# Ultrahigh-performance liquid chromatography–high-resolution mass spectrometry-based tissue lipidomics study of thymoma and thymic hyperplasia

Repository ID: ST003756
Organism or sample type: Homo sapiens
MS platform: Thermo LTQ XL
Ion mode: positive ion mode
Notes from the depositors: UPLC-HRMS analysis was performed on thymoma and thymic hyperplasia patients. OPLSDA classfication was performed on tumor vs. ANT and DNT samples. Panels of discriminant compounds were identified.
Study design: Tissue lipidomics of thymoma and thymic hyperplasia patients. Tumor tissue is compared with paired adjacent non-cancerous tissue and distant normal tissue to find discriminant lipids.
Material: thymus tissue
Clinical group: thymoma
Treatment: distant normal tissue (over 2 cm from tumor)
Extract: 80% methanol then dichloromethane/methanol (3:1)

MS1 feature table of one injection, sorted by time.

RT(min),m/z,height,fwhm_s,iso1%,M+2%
1.20,572.440,6.3e3,9,-,-
1.20,270.244,5.7e3,11,-,-
1.20,682.517,5.2e3,6,-,-
1.20,283.289,5.0e3,7,-,-
1.20,574.420,4.9e3,7,-,-
1.20,228.202,4.8e3,8,-,-
1.20,966.323,4.7e3,15,-,-
1.20,618.449,4.7e3,14,-,-
1.20,504.232,4.7e3,9,-,-
1.20,404.313,4.3e3,11,-,-
1.20,482.323,4.0e3,6,-,-
1.20,383.334,3.7e3,21,-,-
1.20,140.889,3.4e3,7,-,-
1.20,315.538,3.3e3,13,-,-
1.20,551.422,2.9e3,9,-,-
1.22,444.362,1.7e4,10,-,-
1.22,667.597,1.3e4,8,46,-
1.22,209.154,1.1e4,13,-,-
1.22,438.240,7.9e3,11,-,-
1.22,651.523,5.2e3,8,-,-
1.22,785.503,4.7e3,10,-,-
1.22,163.148,4.6e3,10,-,-
1.22,455.268,3.4e3,7,-,-
1.24,364.342,2.4e4,10,12,-
1.24,424.282,2.1e4,10,18,-
1.24,412.378,2.1e4,12,-,-
1.24,173.133,1.8e4,11,-,-
1.24,433.284,1.7e4,7,25,-
1.24,258.279,9.2e3,11,-,-
1.24,766.524,8.1e3,8,-,-
1.24,767.685,6.8e3,9,-,-
1.24,500.209,3.5e3,9,-,-
1.24,368.315,2.9e3,8,-,-
1.24,247.233,2.8e3,11,-,-
1.25,422.303,3.9e4,11,15,-
1.25,688.368,2.3e4,8,47,-
1.25,384.336,1.4e4,16,-,-
1.25,227.165,1.1e4,33,-,-
1.25,678.580,8.1e3,8,31,-
1.25,398.248,7.5e3,10,-,-
1.25,488.393,6.6e3,27,-,-
1.25,789.668,5.7e3,10,-,-
1.25,813.497,5.1e3,12,-,-
1.25,430.310,4.9e3,8,-,-
1.25,602.462,4.8e3,9,-,-
1.25,239.147,4.7e3,17,-,-
1.25,172.076,4.4e3,11,-,-
1.25,466.235,4.3e3,9,-,-
1.25,161.107,4.0e3,28,-,-
1.25,442.273,3.3e3,4,-,-
1.25,129.102,3.2e3,19,-,-
1.25,198.040,3.1e3,7,-,-
1.27,458.305,2.4e4,12,-,-
1.27,587.384,1.1e4,6,38,-
1.27,432.387,9.8e3,19,-,-
1.27,491.339,7.4e3,5,-,-
1.27,589.566,4.8e3,7,-,-
1.27,744.508,4.7e3,13,111,-
1.27,346.906,3.1e3,31,-,-
1.27,230.248,3.0e3,7,-,-
1.28,610.460,1.2e4,10,35,-
1.28,320.316,6.7e3,6,-,-
1.28,308.295,5.1e3,15,-,-
1.28,453.440,4.3e3,6,-,-
1.28,501.353,4.3e3,11,-,-
1.28,366.409,3.8e3,7,-,-
1.28,722.495,3.5e3,9,76,-
1.30,296.295,1.4e4,11,-,-
1.30,443.350,7.2e3,9,-,-
1.30,384.326,4.5e3,15,-,-
1.30,384.373,4.4e3,15,-,-
1.30,199.992,4.1e3,17,-,-
1.30,133.105,3.4e3,56,-,-
1.32,468.356,1.7e4,5,26,-
1.32,461.362,1.2e4,7,35,-
1.32,334.310,7.9e3,12,-,-
1.32,218.139,7.7e3,19,-,-
1.32,631.608,5.5e3,6,-,-
1.32,102.125,5.2e3,7,-,-
1.32,464.408,5.0e3,6,-,-
1.33,628.193,1.5e4,6,36,-
1.33,445.367,1.5e4,12,-,-
1.33,474.311,7.2e3,7,-,-
1.33,384.367,4.2e3,9,-,-
1.35,394.367,3.0e4,9,24,-
1.35,286.253,7.7e3,9,-,-
1.35,275.212,6.8e3,135,-,-
1.35,502.344,3.1e3,4,-,-
1.35,813.572,3.0e3,11,110,-
1.37,467.457,2.6e4,6,18,-
1.37,426.466,1.4e4,8,31,-
1.37,356.279,1.2e4,7,-,-
1.37,769.545,4.5e3,9,-,-
1.39,198.122,9.3e3,16,-,-
1.39,747.531,6.0e3,8,67,-
1.40,792.061,3.4e3,6,-,-
1.42,725.520,7.1e3,9,62,-
1.42,199.988,6.0e3,20,-,-
1.42,429.397,5.7e3,8,-,-
1.42,469.284,3.5e3,12,-,-
1.42,579.581,3.4e3,4,-,-
1.44,446.375,3.3e4,13,23,-
1.44,460.268,5.8e3,15,-,-
1.44,343.368,4.1e3,5,-,-
1.45,584.421,1.1e4,10,-,-
1.45,189.098,7.6e3,10,-,-
1.45,429.391,3.1e3,18,-,-
1.45,966.338,2.8e3,6,-,-
1.45,430.416,2.8e3,9,-,-
1.47,703.506,6.2e3,8,90,-
1.47,429.485,3.4e3,5,-,-
1.49,368.425,3.2e4,9,16,-
1.49,744.430,7.4e3,7,50,-
1.51,716.399,1.0e4,12,62,-
1.51,681.493,7.2e3,8,76,-
1.51,168.123,4.6e3,37,-,-
1.53,105.069,3.1e3,86,-,-
1.54,324.326,2.7e4,7,12,-
1.54,659.480,9.1e3,6,76,-
1.54,198.122,6.4e3,6,-,-
1.56,637.968,8.1e3,4,-,-
1.56,637.467,6.2e3,9,-,-
1.56,439.425,5.1e3,9,32,-
1.58,205.075,9.9e3,25,-,-
1.60,565.566,2.8e4,7,32,-
1.60,621.628,1.3e4,6,34,-
1.60,368.352,7.5e3,7,-,-
1.60,615.453,6.9e3,10,60,-
1.60,199.985,4.9e3,6,-,-
1.60,447.325,4.5e3,6,-,-
1.60,500.466,3.9e3,11,-,-
1.61,122.096,2.4e4,356,-,-
1.61,401.341,1.4e4,6,16,-
1.61,426.393,8.4e3,9,-,-
1.61,238.095,7.5e3,86,-,-
1.61,460.320,3.6e3,9,-,-
1.61,473.315,3.2e3,11,-,-
1.61,429.506,3.1e3,4,-,-
1.61,306.277,3.1e3,5,-,-
1.61,286.311,2.7e3,11,-,-
1.63,301.322,1.0e4,6,-,-
1.63,549.407,9.9e3,11,53,-
1.63,486.335,4.8e3,13,-,-
1.63,368.247,4.7e3,8,-,-
1.63,407.228,3.5e3,33,-,-
1.63,117.138,3.0e3,75,-,-
1.65,591.581,2.5e4,15,-,-
1.65,198.116,7.6e3,6,-,-
1.65,394.262,7.3e3,15,-,-
1.65,186.149,3.2e3,21,-,-
1.67,340.394,1.9e4,6,19,-
1.67,332.293,6.3e3,7,-,-
1.67,638.336,5.9e3,7,32,-
1.67,547.457,5.3e3,7,-,-
1.67,105.042,3.1e3,22,-,-
1.67,385.340,3.0e3,32,-,-
1.68,647.644,2.4e4,16,34,10
1.68,680.596,1.7e4,8,40,-
1.68,666.367,4.3e3,8,-,-
1.70,436.342,3.2e4,34,-,-
1.70,392.287,2.9e4,27,10,-
1.70,142.026,1.2e4,85,-,-
1.70,654.581,1.0e4,9,41,-
1.70,592.584,1.0e4,15,-,-
1.70,413.265,7.8e3,20,-,-
1.70,571.427,5.0e3,12,101,-
1.70,354.409,3.4e3,8,-,-
1.70,429.515,3.1e3,5,-,-
1.70,360.325,3.1e3,8,-,-
1.70,799.942,2.9e3,74,-,-
1.72,288.269,1.8e4,6,-,-
1.72,172.076,2.8e3,16,-,-
1.76,382.441,1.4e4,10,15,-
1.76,152.071,8.1e3,21,-,-
1.76,566.410,7.8e3,14,-,-
1.76,549.416,5.0e3,10,56,-
1.77,336.326,3.5e4,6,17,-
1.77,565.402,9.9e3,10,-,-
1.77,645.627,8.1e3,7,38,-
1.77,198.123,8.0e3,10,-,-
1.77,100.112,6.3e3,29,-,-
1.77,490.424,4.1e3,13,-,-
1.77,429.397,3.3e3,8,-,-
1.77,141.138,2.8e3,33,-,-
1.79,199.989,4.9e3,9,-,-
1.79,497.315,4.1e3,9,-,-
1.79,267.765,3.3e3,14,-,-
1.79,152.947,2.7e3,14,-,-
1.81,336.312,5.2e3,14,-,-
1.81,527.401,4.4e3,7,-,-
1.81,429.417,3.7e3,48,-,-
1.81,371.315,3.0e3,12,-,-
1.83,355.368,9.7e3,23,-,-
1.83,505.389,5.3e3,5,-,-
1.83,145.017,3.9e3,150,-,-
1.83,213.018,3.6e3,18,-,-
1.83,429.523,3.2e3,15,-,-
1.84,146.117,3.5e3,37,-,-
1.88,966.427,2.7e3,31,-,-
1.90,368.425,1.1e4,12,-,-
1.90,198.119,7.0e3,9,-,-
1.90,312.017,3.8e3,52,-,-
1.90,181.102,3.0e3,40,-,-
1.90,948.719,2.9e3,10,-,-
1.92,199.991,4.8e3,9,-,-
1.92,168.016,4.4e3,38,-,-
1.92,429.391,2.7e3,40,-,-
1.93,151.035,2.0e4,126,-,-
1.93,518.171,6.8e3,8,34,-
1.93,440.409,2.8e3,14,-,-
1.95,407.385,1.1e4,8,-,-
1.95,396.456,7.3e3,9,-,-
1.99,434.305,1.2e4,7,29,-
1.99,384.337,5.7e3,8,-,-
1.99,546.520,3.9e3,11,28,-
2.01,123.091,9.8e3,28,-,-
2.02,490.343,1.7e4,9,25,-
2.02,860.667,2.9e3,12,-,-
2.04,518.375,2.2e4,9,23,-
2.04,473.316,4.9e3,9,-,-
2.04,936.645,3.6e3,9,-,-
2.08,955.569,3.7e3,6,45,-
2.08,636.570,2.7e3,9,-,-
2.10,934.639,2.0e4,10,53,-
2.10,422.399,8.1e3,13,25,-
2.10,198.122,7.5e3,15,-,-
2.10,962.670,6.5e3,8,56,-
2.10,199.987,4.9e3,16,-,-
2.10,111.055,4.8e3,28,-,-
2.10,178.037,4.2e3,24,-,-
2.10,566.174,3.8e3,8,-,-
2.10,429.528,3.0e3,16,-,-
2.10,816.640,2.9e3,8,-,-
2.13,160.181,6.3e3,57,-,-
2.13,462.429,4.5e3,12,-,-
2.13,171.067,4.0e3,81,-,-
2.15,116.081,7.5e3,173,-,-
2.17,104.070,1.2e4,168,-,-
2.19,702.212,2.8e3,9,-,-
2.20,110.060,1.1e4,158,-,-
2.20,212.149,5.2e3,38,-,-
2.20,443.394,4.7e3,32,-,-
2.22,495.487,1.1e4,8,25,-
2.22,384.334,5.5e3,21,-,-
2.24,130.086,9.5e3,112,-,-
2.24,102.130,8.2e3,4,-,-
2.24,198.124,4.9e3,5,-,-
2.24,586.466,3.9e3,12,-,-
2.26,340.357,2.5e4,9,13,-
2.28,662.586,7.1e3,9,39,-
2.31,171.992,1.1e4,126,-,-
2.31,231.971,6.1e3,161,-,-
2.31,199.987,4.5e3,6,-,-
2.31,371.399,4.0e3,11,-,-
2.33,184.073,3.3e4,154,-,-
2.33,429.392,4.2e3,20,-,-
2.33,429.525,3.3e3,28,-,-
2.33,966.421,2.8e3,16,-,-
2.35,684.561,4.0e3,8,-,-
2.37,384.324,3.2e3,53,-,-
2.40,410.317,1.3e4,10,28,-
2.44,199.987,4.6e3,12,-,-
2.44,488.393,3.3e3,17,-,-
2.46,126.055,8.4e3,135,-,-
2.48,114.091,9.1e3,61,-,-
2.48,198.117,6.6e3,11,-,-
2.48,516.424,4.6e3,8,-,-
2.48,875.573,3.5e3,6,-,-
2.48,385.343,3.0e3,17,-,-
2.49,485.466,3.6e3,37,-,-
2.49,640.535,2.7e3,10,-,-
2.53,352.357,2.0e4,8,18,-
2.53,452.384,8.8e3,22,-,-
2.53,429.419,4.5e3,31,-,-
2.53,457.399,2.7e3,17,-,-
2.55,410.472,2.7e4,14,21,-
2.57,130.122,3.5e3,38,-,-
2.58,102.131,2.7e3,11,-,-
2.60,583.413,2.9e3,27,-,-
2.62,384.334,7.1e3,9,-,-
2.62,340.321,6.1e3,9,-,-
2.62,338.331,4.3e3,22,-,-
2.62,366.322,4.3e3,7,-,-
2.62,429.421,3.9e3,14,-,-
2.62,338.326,3.5e3,21,-,-
2.64,360.323,8.4e3,7,-,-
2.64,422.293,7.8e3,13,-,-
2.64,721.681,3.2e3,14,-,-
2.64,384.366,2.8e3,16,-,-
2.65,649.660,2.7e4,7,44,9
2.65,383.400,2.2e4,20,-,-
2.65,514.367,5.5e3,10,-,-
2.65,137.107,4.3e3,23,-,-
2.67,384.338,7.3e3,7,-,-
2.67,647.643,2.8e3,10,58,-
2.67,697.657,2.7e3,6,53,-
2.69,198.120,6.9e3,5,-,-
2.69,429.521,3.4e3,5,-,-
2.69,552.482,3.2e3,9,-,-
2.69,799.943,3.0e3,34,-,-
2.69,588.288,2.8e3,9,-,-
2.69,528.419,2.7e3,6,-,-
2.71,384.401,5.4e3,16,-,-
2.71,568.426,5.0e3,26,-,-
2.71,454.424,4.7e3,7,-,-
2.71,338.335,3.1e3,9,-,-
2.74,199.992,4.8e3,10,-,-
2.74,218.061,4.6e3,25,-,-
2.74,192.138,4.3e3,6,-,-
2.74,384.370,3.3e3,23,-,-
2.82,151.096,3.4e3,17,-,-
2.82,429.527,3.1e3,10,-,-
2.83,384.336,9.2e3,26,-,-
2.85,198.120,6.8e3,5,-,-
2.85,172.064,4.6e3,32,-,-
2.85,508.435,2.7e3,16,-,-
2.87,270.207,4.0e3,87,-,-
2.90,642.435,1.1e4,10,42,-
2.90,671.470,4.6e3,16,-,-
2.90,385.342,4.1e3,6,-,-
2.90,480.404,4.0e3,12,-,-
2.90,213.005,3.6e3,37,-,-
2.90,464.430,3.4e3,6,-,-
2.94,424.333,1.1e4,10,36,-
2.94,447.383,3.2e3,6,-,-
2.96,174.128,4.9e3,71,-,-
2.99,670.467,1.1e4,15,-,-
2.99,384.337,1.1e4,13,-,-
2.99,384.371,4.3e3,35,-,-
2.99,232.050,3.1e3,18,-,-
2.99,280.264,3.1e3,53,-,-
3.01,172.153,5.9e3,31,-,-
3.01,199.989,5.2e3,26,-,-
3.01,161.071,5.1e3,42,-,-
3.01,307.055,3.6e3,79,-,-
3.01,209.096,3.0e3,29,-,-
3.03,429.415,7.4e3,19,-,-
3.03,698.497,5.1e3,9,72,-
3.03,146.081,4.5e3,6,-,-
3.03,429.392,4.5e3,47,-,-
3.05,115.123,1.7e4,42,-,-
3.05,384.325,3.7e3,25,-,-
3.05,468.477,2.7e3,9,-,-
3.06,488.394,9.2e3,10,33,-
3.06,516.424,8.8e3,10,38,-
3.06,384.365,4.4e3,39,-,-
3.12,194.060,5.0e3,105,-,-
3.12,429.542,3.2e3,5,-,-
3.14,109.076,1.4e4,139,-,-
3.14,384.334,7.4e3,11,-,-
3.15,125.071,6.8e3,43,-,-
3.15,338.335,4.3e3,23,-,-
3.17,158.118,3.3e3,12,-,-
3.19,199.991,3.8e3,6,-,-
3.19,139.058,3.4e3,6,-,-
3.21,384.337,9.4e3,27,-,-
3.21,429.549,2.8e3,11,-,-
3.23,137.071,3.3e3,39,-,-
3.23,110.008,3.1e3,90,-,-
3.24,223.149,1.1e4,334,-,-
3.24,508.434,3.6e3,14,-,-
3.26,103.123,4.0e4,763,-,-
3.28,570.441,8.4e3,13,35,-
3.28,134.987,7.9e3,98,-,-
3.28,166.086,5.3e3,35,-,-
3.30,323.175,2.8e3,70,-,-
3.32,199.987,5.7e3,17,-,-
3.32,614.159,5.2e3,11,-,-
3.32,536.502,5.0e3,30,45,-
3.32,141.138,2.9e3,14,-,-
3.33,265.008,1.1e4,170,-,-
3.33,115.086,3.1e3,64,-,-
3.37,125.107,3.2e4,327,-,-
3.37,612.162,1.6e4,14,39,-
3.37,113.071,4.1e3,45,-,-
3.39,424.487,8.2e3,15,35,-
3.39,198.119,6.9e3,9,-,-
3.42,198.123,6.2e3,9,-,-
3.42,151.061,6.1e3,27,-,-
3.42,256.264,3.1e3,71,-,-
3.42,172.097,2.9e3,12,-,-
3.44,638.585,6.4e3,10,52,-
3.44,199.983,3.9e3,6,-,-
3.44,429.367,3.4e3,19,-,-
3.44,384.381,2.7e3,21,-,-
3.46,664.601,1.2e4,9,46,-
3.46,225.149,1.1e4,181,-,-
3.46,338.332,6.5e3,15,-,-
3.46,128.070,3.6e3,28,-,-
3.48,452.384,1.4e4,127,-,-
3.48,556.529,1.3e4,10,30,-
3.48,194.118,6.7e3,42,-,-
3.48,294.982,5.2e3,45,-,-
3.48,174.055,4.4e3,57,-,-
3.48,384.371,4.0e3,33,-,-
3.48,178.037,3.0e3,18,-,-
3.48,429.530,3.0e3,11,-,-
3.48,178.159,2.8e3,89,-,-
3.49,139.123,4.7e3,47,-,-
3.49,384.376,3.4e3,15,-,-
